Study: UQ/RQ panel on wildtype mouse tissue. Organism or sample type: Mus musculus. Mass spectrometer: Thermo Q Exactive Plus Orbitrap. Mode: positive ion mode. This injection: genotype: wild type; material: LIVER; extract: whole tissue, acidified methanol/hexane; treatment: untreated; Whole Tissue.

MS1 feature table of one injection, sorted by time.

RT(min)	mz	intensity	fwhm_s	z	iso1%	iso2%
3.10	906.606	4.0e4	60	-	-	-
3.10	814.530	3.7e4	46	-	-	-
3.14	902.577	3.0e4	7	-	-	-
3.14	774.601	2.3e4	10	-	-	-
3.14	850.547	2.1e4	17	-	-	-
3.15	881.503	2.1e4	21	-	-	-
3.19	826.544	2.2e4	25	-	-	-
3.19	858.514	1.7e4	6	-	-	-
3.21	600.505	2.2e4	14	-	-	-
3.23	870.537	2.1e4	28	-	-	-
3.23	827.551	1.8e4	12	2	62	-
3.26	825.531	2.6e4	4	-	-	-
3.26	852.536	2.3e4	20	-	-	-
3.26	908.491	2.0e4	11	-	-	-
3.30	774.600	2.2e4	17	-	-	-
3.31	763.596	3.9e4	121	-	-	-
3.33	860.503	2.3e4	25	-	-	-
3.34	906.473	2.2e4	14	-	-	-
3.34	892.529	1.9e4	38	-	-	-
3.35	600.502	1.8e4	24	-	-	-
3.35	872.531	1.8e4	20	-	-	-
3.36	907.497	2.6e4	16	1	78	-
3.38	842.533	1.9e4	38	-	-	-
3.40	728.565	2.3e4	7	-	-	-
3.40	882.489	2.0e4	4	-	-	-
3.40	774.580	1.7e4	4	-	-	-
3.41	773.584	2.0e4	12	-	-	-
3.42	874.542	3.1e4	17	1	55	-
3.42	839.549	2.2e4	35	-	-	-
3.44	906.480	2.7e4	32	-	-	-
3.44	897.531	2.3e4	38	-	-	-
3.44	848.546	2.0e4	35	-	-	-
3.46	922.532	2.6e4	5	-	-	-
3.46	846.532	2.1e4	35	-	-	-
3.47	860.505	2.2e4	4	-	-	-
3.48	894.541	3.0e4	55	-	-	-
3.48	908.492	2.3e4	12	-	-	-
3.48	858.523	1.8e4	7	-	-	-
3.51	861.535	2.2e4	42	-	-	-
3.53	866.523	3.0e4	6	-	-	-
3.55	731.524	2.9e4	12	-	-	-
3.55	882.485	2.3e4	4	-	-	-
3.56	891.522	4.4e4	56	-	-	-
3.57	907.505	3.0e4	12	-	-	-
3.59	883.512	2.1e4	31	-	-	-
3.59	704.563	2.1e4	15	-	-	-
3.61	876.558	4.5e4	152	-	-	-
3.62	866.529	3.0e4	36	-	-	-
3.62	922.539	2.9e4	53	-	-	-
3.67	774.595	2.3e4	16	1	43	-
3.68	874.544	3.5e4	32	-	-	-
3.68	867.526	3.0e4	45	-	-	-
3.71	958.508	1.9e4	43	-	-	-
3.72	763.596	2.5e4	3	-	-	-
3.72	860.526	2.4e4	12	-	-	-
3.72	731.547	1.9e4	5	-	-	-
3.73	866.524	3.7e4	21	-	-	-
3.76	868.534	3.1e4	55	1	58	-
3.76	908.505	2.3e4	23	-	-	-
3.76	875.544	2.2e4	27	-	-	-
3.78	910.546	2.3e4	6	-	-	-
3.78	858.502	2.2e4	9	-	-	-
3.79	886.533	3.6e4	64	-	-	-
3.79	907.503	2.8e4	7	-	-	-
3.79	682.563	2.7e4	7	1	47	-
3.79	923.529	2.2e4	50	-	-	-
3.79	801.542	2.1e4	9	-	-	-
3.80	895.541	1.9e4	34	-	-	-
3.82	910.529	2.3e4	7	-	-	-
3.82	913.530	2.1e4	37	-	-	-
3.82	881.508	2.0e4	19	-	-	-
3.83	826.547	3.7e4	40	-	-	-
3.83	815.554	2.4e4	11	-	-	-
3.83	873.537	1.8e4	18	-	-	-
3.84	964.524	4.1e4	47	1	58	-
3.84	898.527	2.1e4	5	-	-	-
3.85	840.541	2.9e4	56	-	-	-
3.85	842.551	1.7e4	4	-	-	-
3.86	817.052	2.6e4	13	-	-	-
3.86	816.052	2.3e4	9	-	-	-
3.87	825.544	3.4e4	18	-	-	-
3.87	903.570	2.6e4	12	-	-	-
3.88	859.528	4.4e4	111	-	-	-
3.88	817.555	4.3e4	12	2	68	-
3.88	872.534	2.6e4	29	-	-	-
3.89	816.552	4.5e4	16	-	-	-
3.89	852.554	3.1e4	4	-	-	-
3.89	840.555	2.7e4	4	-	-	-
3.89	878.567	2.6e4	11	-	-	-
3.89	940.519	2.5e4	11	-	-	-
3.89	871.541	2.3e4	16	-	-	-
3.90	859.537	3.2e4	5	-	-	-
3.90	819.063	1.9e4	7	-	-	-
3.91	731.528	5.2e4	8	-	-	-
3.91	806.071	4.6e4	13	-	-	-
3.91	815.689	4.4e4	16	-	-	-
3.91	704.558	3.3e4	8	-	-	-
3.91	826.041	3.0e4	46	-	-	-
3.91	839.054	2.1e4	6	2	153	-
3.91	645.489	2.0e4	6	-	-	-
